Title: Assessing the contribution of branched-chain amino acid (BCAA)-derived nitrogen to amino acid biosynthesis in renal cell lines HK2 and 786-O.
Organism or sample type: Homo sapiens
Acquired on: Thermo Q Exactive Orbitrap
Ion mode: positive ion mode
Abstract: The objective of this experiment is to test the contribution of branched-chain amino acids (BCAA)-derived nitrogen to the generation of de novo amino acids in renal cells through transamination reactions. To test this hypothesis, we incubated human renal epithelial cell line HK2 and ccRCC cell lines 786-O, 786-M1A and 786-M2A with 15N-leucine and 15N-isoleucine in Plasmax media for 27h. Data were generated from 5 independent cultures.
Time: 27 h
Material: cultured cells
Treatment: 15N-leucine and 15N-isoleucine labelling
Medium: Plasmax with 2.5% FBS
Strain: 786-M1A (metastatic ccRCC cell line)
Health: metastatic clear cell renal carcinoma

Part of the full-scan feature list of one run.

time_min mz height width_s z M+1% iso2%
2.88 134.027 8.1e5 17 - - -
2.88 221.115 5.4e5 15 - - -
2.88 461.209 4.7e5 10 1 26 -
2.88 346.072 2.5e5 15 - - -
2.88 309.325 2.3e5 22 - - -
2.88 538.161 1.5e5 153 - - -
2.88 267.170 9.5e4 17 - - -
2.90 324.090 9.0e5 17 - - -
2.90 305.123 7.8e5 17 - - -
2.90 233.151 3.5e5 10 - - -
2.90 453.186 3.4e5 19 1 22 -
2.90 264.081 3.1e5 18 - - -
2.90 323.094 2.4e5 18 - - -
2.90 304.073 1.8e5 18 - - -
2.90 85.027 1.6e5 10 - - -
2.90 370.045 1.1e5 13 - - -
2.90 216.122 9.3e4 30 - - -
2.92 220.085 3.1e5 16 - - -
2.92 173.080 2.4e5 13 - - -
2.92 220.204 1.9e5 8 - - -
2.92 180.044 1.7e5 103 - - -
2.92 129.138 1.1e5 39 - - -
2.92 98.022 1.1e5 13 - - -
2.95 98.984 6.6e5 19 - - -
2.95 132.065 2.5e5 18 - - -
2.95 90.055 2.5e5 7 - - -
2.95 220.157 1.4e5 10 - - -
2.95 91.053 1.2e5 12 - - -
2.95 139.049 1.1e5 10 - - -
2.95 232.248 8.9e4 8 - - -
2.97 274.164 4.2e5 13 - - -
2.97 364.341 1.8e5 30 - - -
2.97 306.127 1.3e5 10 - - -
2.97 220.144 1.1e5 8 - - -
2.99 247.143 1.5e5 13 - - -
2.99 432.067 9.2e4 22 - - -
3.03 245.094 8.5e5 17 1 13 -
3.03 168.945 1.8e5 52 - - -
3.03 142.086 1.8e5 30 - - -
3.03 171.076 1.6e5 22 - - -
